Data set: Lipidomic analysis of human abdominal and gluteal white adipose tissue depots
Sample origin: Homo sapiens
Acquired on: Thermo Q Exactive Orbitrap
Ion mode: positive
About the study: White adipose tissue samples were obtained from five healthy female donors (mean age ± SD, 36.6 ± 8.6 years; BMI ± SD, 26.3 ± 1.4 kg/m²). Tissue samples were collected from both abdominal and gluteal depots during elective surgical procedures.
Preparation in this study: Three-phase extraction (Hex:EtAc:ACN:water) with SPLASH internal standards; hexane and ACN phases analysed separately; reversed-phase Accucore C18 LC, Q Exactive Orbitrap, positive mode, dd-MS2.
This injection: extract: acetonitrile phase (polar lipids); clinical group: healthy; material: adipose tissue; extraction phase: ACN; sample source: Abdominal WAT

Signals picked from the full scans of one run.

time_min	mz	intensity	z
21.80	370.2956	7.0e4	-
21.80	699.5973	5.6e4	-
21.80	270.3162	5.3e4	-
21.80	448.3516	4.8e4	-
21.80	726.6245	4.5e4	-
21.85	670.5635	6.4e4	-
21.85	657.5872	5.5e4	-
21.89	638.3101	5.6e4	-
21.89	326.3425	4.9e4	-
21.93	871.7160	4.4e5	1
21.93	461.3281	5.9e4	-
21.93	846.4866	5.2e4	-
21.93	416.3548	4.9e4	-
21.93	627.2378	4.3e4	-
21.98	337.2165	6.4e4	-
21.98	358.3686	5.6e4	-
21.98	497.8319	5.3e4	-
21.98	974.8149	5.3e4	-
21.98	255.1961	4.8e4	-
22.02	855.8303	7.5e4	-
22.02	335.2566	4.8e4	-
22.02	613.5609	4.6e4	-
22.07	258.1365	5.2e4	-
22.11	343.1322	1.6e5	-
22.11	865.8062	8.8e4	-
22.11	571.4297	6.5e4	-
22.20	845.7017	1.1e5	-
22.24	714.4705	6.6e4	-
22.24	816.5700	4.3e4	-
22.29	890.8192	1.6e5	1
22.29	895.7751	1.3e5	-
22.29	315.1790	4.9e4	-
22.33	516.3919	5.4e4	-
22.33	255.9787	4.6e4	-
22.38	843.7430	1.3e5	1
22.38	372.1670	5.5e4	-
22.38	289.1782	5.3e4	-
22.38	261.0930	5.0e4	-
22.38	325.2376	4.5e4	-
22.42	838.7878	1.4e5	1
22.42	436.8585	5.5e4	-
22.47	864.8033	1.6e5	-
22.47	537.1678	6.6e4	-
22.51	869.7586	1.4e5	1
22.51	935.8066	1.3e5	1
22.51	684.6141	5.3e4	-
22.55	930.8509	1.3e5	1
22.55	392.9376	4.8e4	-
22.55	797.7435	4.6e4	-
22.55	672.7789	4.2e4	-
22.60	479.1073	5.1e4	-
22.60	298.2463	5.1e4	-
22.64	699.5979	5.0e4	-
22.69	255.1961	5.4e4	-
22.69	974.8155	5.4e4	-
22.73	774.2758	6.1e4	-
22.73	497.8321	5.1e4	-
22.73	352.9847	4.6e4	-
22.78	925.7634	1.5e5	-
22.82	787.8430	9.4e4	-
22.82	450.3587	5.4e4	-
22.82	726.6253	4.6e4	-
22.86	312.2534	5.4e4	-
22.86	760.5843	5.0e4	-
22.86	820.7404	4.7e4	-
22.91	852.7331	4.9e4	-
22.95	532.8830	5.4e4	-
22.95	679.3680	4.3e4	-
23.00	899.7479	1.3e5	1
23.00	837.7380	5.2e4	-
23.00	729.5209	4.6e4	-
23.00	264.9288	4.4e4	-
23.04	453.1669	5.2e4	-
23.04	528.9136	5.1e4	-
23.09	615.5809	4.6e4	-
23.13	623.3053	6.9e4	-
23.13	905.7638	4.6e4	-
23.13	454.8669	4.5e4	-
23.17	436.8588	5.3e4	-
23.17	542.9291	4.9e4	-
23.22	906.7752	6.2e4	-
23.22	613.5613	5.3e4	-
23.22	593.4435	5.0e4	-
23.22	908.7916	4.8e4	-
23.22	557.8644	4.8e4	-
23.22	450.8967	4.8e4	-
23.22	797.7439	4.8e4	-
23.22	894.8101	4.6e4	-
23.26	852.8028	3.2e5	1
23.26	857.7588	2.4e5	1
23.26	267.2325	5.2e4	-
23.26	417.3021	5.1e4	-
23.26	627.2380	4.5e4	-
23.26	675.4162	4.4e4	-
23.26	326.3425	4.3e4	-
23.31	356.2894	4.6e4	-
23.31	923.8130	4.2e4	-
23.35	635.8809	6.4e4	-
23.40	396.9078	5.4e4	-
23.40	369.4294	4.7e4	-
23.40	315.1793	4.6e4	-
23.40	353.2309	4.3e4	-
23.48	638.3103	5.4e4	-
23.48	481.2853	5.2e4	-
23.48	357.2043	5.1e4	-
23.48	362.2911	4.7e4	-
23.48	260.9496	4.5e4	-
23.48	625.8510	4.3e4	-
23.53	898.7954	4.8e4	-
23.57	476.3311	5.7e4	-
23.57	774.2753	5.5e4	-
23.57	874.7869	5.2e4	-
23.57	699.5975	5.0e4	-
23.57	300.2176	5.0e4	-
23.57	711.8238	3.9e4	-
23.62	356.3893	5.3e4	-
23.62	767.7857	4.6e4	-
23.62	409.3732	4.1e4	-
23.66	761.2217	4.8e4	-
23.66	376.3067	4.4e4	-
23.71	633.8073	5.2e4	-
23.71	391.3420	4.9e4	-
23.71	261.0928	4.4e4	-
23.75	932.8661	8.2e4	-
23.75	937.8218	7.3e4	-
23.75	406.9537	7.1e4	-
23.75	336.2388	4.5e4	-
23.84	489.8772	5.4e4	-
23.84	479.1075	4.7e4	-
23.84	326.3424	4.2e4	-
23.88	974.8151	5.3e4	-
23.88	311.2952	4.9e4	-
23.88	615.5812	4.1e4	-
23.97	409.2726	5.3e4	-
23.97	481.2855	5.3e4	-
23.97	399.3479	4.2e4	-
24.02	906.8544	1.8e5	1
24.02	911.8057	1.6e5	-
24.02	432.9195	5.3e4	-
24.02	392.9376	5.2e4	-
24.02	335.2566	4.7e4	-
24.02	460.2934	4.0e4	-
24.02	908.7905	4.0e4	-
24.06	726.6253	4.2e4	-
24.10	528.9133	6.4e4	-
24.10	312.2534	5.3e4	-
24.10	372.1671	5.2e4	-
24.10	820.7399	5.0e4	-
24.10	500.9072	4.1e4	-
24.15	263.0821	5.7e4	-
24.15	372.1367	5.2e4	-
24.15	299.1475	5.1e4	-
24.15	684.6144	4.7e4	-
24.19	286.9078	5.3e4	-
24.19	325.2009	5.1e4	-
24.19	338.3425	4.3e4	-
24.24	427.2463	6.2e4	-
24.24	303.1398	4.6e4	-
24.28	880.8326	9.3e4	-
24.28	570.4381	7.8e4	-
24.28	885.7900	7.8e4	-
24.28	659.5154	6.2e4	-
24.28	767.7859	5.4e4	-
24.28	729.5207	4.6e4	-
24.28	390.3225	4.5e4	-
24.33	358.3686	4.2e4	-
24.37	703.8677	4.5e4	-
24.37	369.2641	4.4e4	-
24.41	601.5244	6.1e4	-
24.41	846.4865	5.3e4	-
24.41	571.4309	4.1e4	-
24.46	585.4777	5.5e4	-
24.46	657.5874	4.5e4	-
24.50	333.3352	5.4e4	-
24.50	450.8967	5.2e4	-
24.55	531.4094	5.8e4	-
24.55	457.2760	5.8e4	-
24.55	363.1722	5.6e4	-
24.55	303.2900	4.5e4	-
24.59	675.4159	5.2e4	-
24.59	627.2380	4.7e4	-
24.59	687.4436	4.4e4	-
24.64	263.1648	4.7e4	-
24.68	402.3587	5.3e4	-
24.68	291.8721	4.7e4	-
24.68	575.1264	4.7e4	-
24.68	357.2044	4.7e4	-
24.72	888.7670	6.5e4	-
24.72	913.7852	4.7e4	-
24.72	615.5805	4.5e4	-
24.72	280.2357	4.5e4	-
24.72	261.1490	4.4e4	-
24.77	391.3419	4.7e4	-
24.77	577.5206	4.0e4	-
24.81	415.1067	5.8e4	-
24.81	683.6029	5.2e4	-
24.81	347.3164	4.1e4	-
24.86	613.5611	5.8e4	-
24.86	886.7675	4.9e4	-
24.90	820.7797	5.3e4	-
